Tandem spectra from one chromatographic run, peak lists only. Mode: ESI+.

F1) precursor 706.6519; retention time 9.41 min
365.136   100
366.135   15
323.289   10
703.518   9
704.535   6
269.247   6
669.464   5
687.601   5
233.178   4
364.441   4
703.621   4
261.107   4
269.729   4
342.912   4
135.110   4
149.103   4
235.162   4
251.253   4
309.271   4
674.525   4
690.560   4
115.076   3
129.994   3
225.150   3
324.300   3
75.914   3
181.123   3
235.088   3
364.885   3
697.160   3
106.034   3
133.086   3
419.254   3
620.689   3
95.089   3
117.087   3

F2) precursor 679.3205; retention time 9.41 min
365.136   100
337.103   43
366.139   29
338.106   13
283.263   7
677.543   6
367.141   4
379.243   4
676.610   3
93.070   3
677.606   3
221.155   3
255.226   3
675.493   3
249.155   3
243.093   2
401.217   2
664.520   2
675.982   2
117.088   2
676.543   2
291.167   2
199.176   2
423.822   2
309.279   2
337.054   2
324.144   2
347.267   2
395.366   2
171.116   2
109.100   2
157.090   2
191.107   2
301.176   2
381.248   2
599.099   2

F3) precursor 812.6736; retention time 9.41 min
365.136   100
810.116   87
809.612   64
810.616   36
173.153   32
283.262   25
117.090   21
366.141   20
115.114   17
809.684   15
175.130   15
284.269   14
367.145   12
801.591   11
365.322   11
291.211   10
176.130   9
469.343   9
811.119   9
429.271   9
775.562   9
810.497   9
501.399   8
255.154   8
532.384   8
159.084   8
771.557   8
803.331   8
174.128   7
776.561   7
139.074   7
261.243   7
231.230   7
243.175   7
471.317   7
601.535   7

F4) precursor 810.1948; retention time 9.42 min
365.135   100
283.260   31
808.687   31
173.152   28
307.259   27
366.134   24
806.695   18
115.112   16
485.350   14
807.672   13
175.133   13
804.087   12
231.196   12
284.268   12
367.139   11
233.173   10
791.546   10
806.597   10
133.090   9
281.241   9
174.159   9
414.816   9
297.276   8
308.268   8
501.270   8
125.096   8
241.203   8
244.180   8
643.453   8
187.140   8
309.273   8
116.113   7
195.105   7
237.160   7
669.973   7
148.118   7

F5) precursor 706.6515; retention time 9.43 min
365.136   100
366.139   21
233.175   8
323.295   8
689.566   7
703.500   6
214.160   6
690.557   5
367.141   5
195.141   4
669.968   4
363.250   4
704.663   4
497.426   3
254.135   3
269.737   3
159.124   3
309.282   3
703.571   3
382.744   3
131.091   3
186.121   3
382.347   3
394.218   3
153.088   3
163.071   3
383.139   3
391.208   3
593.423   3
669.448   3
643.403   3
224.143   2
280.318   2
283.269   2
231.193   2
241.219   2

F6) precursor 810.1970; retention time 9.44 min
283.261   100
808.684   58
115.111   55
173.153   44
284.264   33
307.264   33
101.097   26
133.090   22
808.569   22
233.167   21
365.130   21
175.134   20
231.198   20
807.553   20
308.268   19
461.279   19
806.675   19
807.670   17
115.044   16
502.258   15
667.130   15
805.288   15
117.092   15
159.139   15
471.369   15
188.090   14
509.405   14
88.004   13
224.024   13
254.198   13
259.171   13
275.004   13
303.194   13
395.368   13
406.311   13
469.424   13

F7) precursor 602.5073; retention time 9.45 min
600.425   100
317.173   93
365.133   75
600.492   53
366.139   52
297.210   43
261.109   42
318.177   41
599.455   36
297.241   34
599.411   33
101.103   31
313.264   31
331.271   31
255.234   30
171.100   29
199.170   29
487.020   29
95.089   28
162.151   28
243.174   28
333.304   28
120.090   27
183.101   27
301.217   27
307.191   27
315.283   27
347.215   27
374.326   27
484.369   27
543.076   27
571.542   27
137.137   25
145.103   25
191.102   25
198.990   25

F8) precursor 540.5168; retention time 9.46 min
211.132   100
193.120   27
212.136   22
175.112   11
213.137   10
119.086   8
522.487   8
194.129   7
99.045   7
129.055   7
105.070   6
523.475   6
133.102   6
147.116   6
504.476   5
113.060   5
145.101   5
282.281   5
233.111   4
493.410   4
238.250   4
505.428   3
153.169   3
213.018   3
538.424   3
523.413   3
534.873   3
167.141   3
281.205   3
214.162   3
237.135   3
250.248   3
506.492   3
131.082   3
237.157   3
488.399   3

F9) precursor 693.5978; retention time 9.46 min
691.510   100
255.232   86
174.152   74
685.022   65
173.153   64
691.448   64
692.026   64
578.613   48
439.278   47
691.631   45
413.286   44
469.235   44
231.197   42
269.719   42
335.226   41
175.134   39
321.240   39
141.096   38
227.157   38
301.216   38
415.304   38
168.094   36
298.741   36
353.075   36
379.208   36
671.616   36
672.781   36

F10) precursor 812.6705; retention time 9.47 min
810.117   100
809.612   91
810.620   72
173.154   47
283.263   37
811.110   28
365.141   20
808.687   19
284.270   14
233.141   12
503.288   11
175.140   10
155.117   10
234.176   9
329.219   9
612.488   9
117.093   9
176.132   9
255.163   9
271.143   8
385.804   8
481.355   8
748.571   8
231.193   8
606.470   8
809.972   8
198.130   8
341.213   8
366.297   8
578.427   8
647.550   8
232.198   7
309.165   7
501.274   7
809.039   7

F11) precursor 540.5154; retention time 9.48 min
211.132   100
193.122   38
212.136   27
133.102   15
523.416   14
105.068   13
175.111   12
250.247   12
504.475   11
241.148   10
320.937   10
195.131   9
157.103   9
101.062   9
132.081   9
151.113   9
221.182   9
367.323   9
429.370   8
525.465   8
538.552   8
194.120   8
285.297   8
125.061   8
176.930   8
214.157   8
337.097   8
489.423   8
209.120   7
221.150   7
240.167   7
269.251   7
321.269   7
487.424   7
100.046   7
135.112   7

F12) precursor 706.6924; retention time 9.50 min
365.136   100
366.138   27
283.261   22
310.283   12
255.233   10
173.150   8
233.076   7
367.141   6
117.089   6
107.965   6
227.201   6
645.444   6
704.607   5
284.267   5
704.506   5
704.997   5
309.280   5
323.294   5
703.619   4
703.538   4
365.079   4
704.866   4
655.519   4
257.267   4
703.373   3
703.498   3
233.168   3
251.167   3
225.108   3
324.298   3
419.233   3
576.462   3
700.165   3
269.714   3
670.559   3
95.085   3

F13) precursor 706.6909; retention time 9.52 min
365.136   100
366.140   39
283.263   29
704.489   10
284.266   8
173.149   8
255.232   8
227.198   6
309.275   6
367.141   5
227.220   5
411.360   5
289.239   5
690.588   4
233.177   4
115.112   4
231.192   4
211.138   4
703.506   4
703.996   4
463.351   4
407.297   4
705.078   4
251.160   3
309.213   3
704.608   3
375.215   3
270.217   3
112.084   3
116.082   3
241.197   3
281.058   3
298.737   3
376.244   3
699.224   3
281.246   3

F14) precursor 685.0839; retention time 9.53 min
173.153   100
269.719   40
298.741   34
231.198   34
115.110   31
175.131   29
327.758   29
299.242   23
446.298   23
356.784   22
681.487   21
233.173   20
347.273   20
301.223   19
338.100   19
365.132   18
681.550   18
289.233   17
682.521   16
232.196   15
401.229   15
174.153   15
309.229   14
311.225   14
328.261   14
683.039   14
299.739   14
405.321   13
683.489   13
501.875   13
345.234   12
367.265   12
406.327   12

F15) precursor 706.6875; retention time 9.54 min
365.136   100
366.138   28
283.261   17
704.492   9
703.994   9
367.140   6
284.266   5
704.995   4
255.230   3
256.236   3
309.277   3
323.300   3
703.626   3
311.290   3
704.602   3
225.195   3
227.200   3
695.979   3
703.524   2
173.132   2
117.092   2
281.184   2
429.312   2
299.745   2
100.090   2
228.204   2
310.282   2
172.121   2
173.153   2
285.265   2
621.467   2
675.708   2
695.459   2

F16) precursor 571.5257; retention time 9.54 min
411.361   100
412.365   65
413.370   15
283.269   14
337.103   12
95.085   12
365.127   12
318.924   10
537.443   10
109.108   9
123.114   9
528.006   9
138.140   8
178.109   8
327.266   8
364.892   8
535.434   8
261.104   8
269.042   8
341.301   8
91.052   8
105.065   8
142.113   8
241.149   8
511.399   8
543.877   7
107.051   7
280.238   7
281.248   7
285.258   7
292.261   7
313.040   7
553.551   7
569.514   7
117.094   7
161.125   7

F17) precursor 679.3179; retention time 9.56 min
365.136   100
337.104   48
366.138   29
338.106   10
173.151   8
367.139   5
117.090   4
677.461   4
677.501   4
339.093   4
145.101   3
283.260   3
308.262   3
115.112   3
677.584   3
676.481   3
439.836   2
676.613   2
133.096   2
243.173   2
269.712   2
335.175   2
364.220   2
116.997   2
175.131   2
284.260   2
307.261   2
328.259   2
676.995   2
139.109   2
214.152   2
356.791   2
115.078   2
182.114   2
209.155   2
261.191   2

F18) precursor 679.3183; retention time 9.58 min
365.135   100
337.105   41
366.140   24
338.107   13
283.264   7
676.620   6
115.111   4
677.494   4
677.547   4
269.248   4
173.153   3
233.169   3
676.590   3
676.601   3
366.206   2
267.238   2
676.483   2
285.272   2
339.105   2
117.091   2
310.283   2
241.217   2
243.098   2
175.134   2
231.198   2
284.272   2
367.142   2
361.232   2
495.266   2
496.283   2
663.460   2
269.737   2
675.480   2
232.192   1
255.230   1
363.742   1

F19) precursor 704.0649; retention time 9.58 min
365.136   100
366.138   14
700.490   10
283.266   9
309.277   9
702.537   7
699.980   6
701.520   5
282.256   4
701.740   4
702.193   4
700.999   4
163.072   4
227.198   4
701.569   4
255.236   3
549.456   3
668.488   3
701.366   3
105.031   3
115.116   3
343.148   3
700.750   3
309.178   3
161.137   3
365.219   3
392.227   3
232.201   3
407.306   3
442.325   3
445.316   3
473.807   3

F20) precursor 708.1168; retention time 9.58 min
365.135   100
366.136   23
706.474   10
367.145   7
173.154   6
704.491   5
705.000   5
283.263   5
705.509   4
255.233   4
368.149   4
705.608   2
705.991   2
227.200   2
309.280   2
704.571   2
225.185   2
704.007   2
704.202   2
704.867   2
705.856   2
705.811   2
122.064   2
231.133   2
257.142   2
339.214   2
637.493   2
123.081   2
268.232   2
699.571   2
116.115   2
243.100   2
280.253   2

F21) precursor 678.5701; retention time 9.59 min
365.136   100
337.105   54
366.139   22
338.108   8
283.264   5
676.605   5
367.147   4
675.518   4
173.155   4
284.265   4
339.108   3
255.231   3
243.097   3
115.109   2
117.090   2
676.976   2
159.141   2
308.272   2
233.179   2
227.199   2
281.241   2
675.838   2
269.248   2
339.178   2
363.248   2
676.518   2
231.195   2
368.143   2
675.197   2
99.086   2
359.215   2
365.883   2
377.237   2
675.565   2
147.113   2
269.721   2

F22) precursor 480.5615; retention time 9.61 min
435.361   100
256.263   88
277.231   74
158.967   71
112.090   68
312.337   68
284.298   65
256.289   62
276.196   62
141.116   59
151.080   59
286.279   59
340.216   59
463.809   59
146.073   56
219.141   56
325.202   56
399.301   56
239.149   53
465.381   53

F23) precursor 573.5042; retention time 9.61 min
337.104   100
269.250   58
537.459   41
133.107   35
571.448   33
267.234   31
261.146   30
144.088   29
145.099   28
376.299   28
121.102   26
151.068   26
235.083   26
237.231   26
418.250   26
115.080   25
571.486   25
206.190   24
248.215   24
256.235   24
411.353   24
486.420   24
564.936   24
570.537   24
122.099   23
125.990   23
198.144   23
265.134   23
297.259   23
307.266   23
377.175   23
485.342   23
261.107   22
365.132   22
283.259   19

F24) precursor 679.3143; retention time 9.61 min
365.136   100
337.105   55
366.139   25
367.144   9
676.611   9
338.107   7
173.155   6
284.267   5
269.248   5
677.619   5
255.232   4
677.491   4
391.284   4
117.092   4
675.492   3
664.451   3
242.218   3
676.508   3
283.267   3
241.220   3
677.555   3
438.346   3
155.132   3
273.204   3
309.276   3
382.344   3
233.175   2
349.227   2
676.494   2
284.157   2
206.142   2
339.106   2
119.084   2
121.113   2
287.684   2
377.242   2

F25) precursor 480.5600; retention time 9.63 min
141.113   100
256.262   51
229.194   28
284.177   28
478.794   27
112.084   26
348.855   26
436.374   26
478.237   26
102.093   22
177.119   22
240.152   22
283.806   22
353.842   22
434.379   22
465.376   22
131.084   21
239.142   21
277.010   21
280.855   21
285.271   21
337.104   21
355.381   21
463.405   17

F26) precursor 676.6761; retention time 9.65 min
365.135   100
337.105   51
366.142   20
283.260   16
338.107   15
307.264   13
673.500   9
309.282   7
674.585   5
675.011   5
256.225   4
263.236   4
175.131   4
281.243   4
310.282   4
93.072   3
255.235   3
269.253   3
674.494   3
327.763   3
385.261   3
111.115   3
367.140   3
674.540   3
639.546   3
330.248   3
477.020   3
495.305   3
657.439   3
117.090   3
291.213   3
345.251   3
405.322   3
123.121   3
155.176   3
339.107   3

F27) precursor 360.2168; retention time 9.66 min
163.076   100
105.034   15
164.078   13
106.037   3
343.166   1
293.040   1

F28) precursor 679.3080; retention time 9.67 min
365.136   100
337.105   60
366.140   21
338.106   9
283.261   6
677.610   6
677.557   5
676.605   5
173.148   5
367.147   5
255.228   4
677.516   4
221.144   3
676.513   3
269.245   3
677.479   3
439.205   3
151.110   2
345.243   2
377.234   2
464.410   2
129.055   2
146.111   2
245.231   2
290.238   2
291.741   2
328.753   2
336.842   2
628.600   2
263.197   2
334.209   2
380.235   2
608.632   2
165.096   2
209.109   2
307.261   2

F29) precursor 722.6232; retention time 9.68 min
720.630   100
283.258   83
173.151   45
719.506   42
308.272   41
720.552   40
327.767   37
671.514   37
719.610   35
281.248   33
337.102   32
717.006   32
721.018   30
381.111   27
720.493   27
117.093   26
307.261   26
115.112   26
714.041   26
720.858   26
309.268   25
284.270   23
720.227   23
233.178   23
231.142   21
719.869   21
93.068   20
177.105   20
227.178   20
688.525   20
116.119   20
118.092   20
437.289   20
718.624   20

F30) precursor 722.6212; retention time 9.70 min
283.262   100
173.155   96
720.632   69
719.623   46
720.543   46
719.534   41
117.091   38
308.272   38
310.282   36
381.110   33
284.264   31
307.262   28
115.112   26
396.243   26
339.204   24
175.129   23
383.112   23
720.039   23
721.053   22
716.517   21
716.048   20
115.074   20
281.242   20
714.037   20
719.975   18
720.985   18

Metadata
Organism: Homo sapiens
Mass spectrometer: maXis
Study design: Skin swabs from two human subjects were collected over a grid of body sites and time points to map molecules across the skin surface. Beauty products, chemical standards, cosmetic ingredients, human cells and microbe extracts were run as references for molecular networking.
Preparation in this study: Skin swab extracts analysed by LC-MS/MS on a Bruker maXis qTOF; reference samples (standards, microbial cultures) run in the same way.
Material: skin swab
Dataset: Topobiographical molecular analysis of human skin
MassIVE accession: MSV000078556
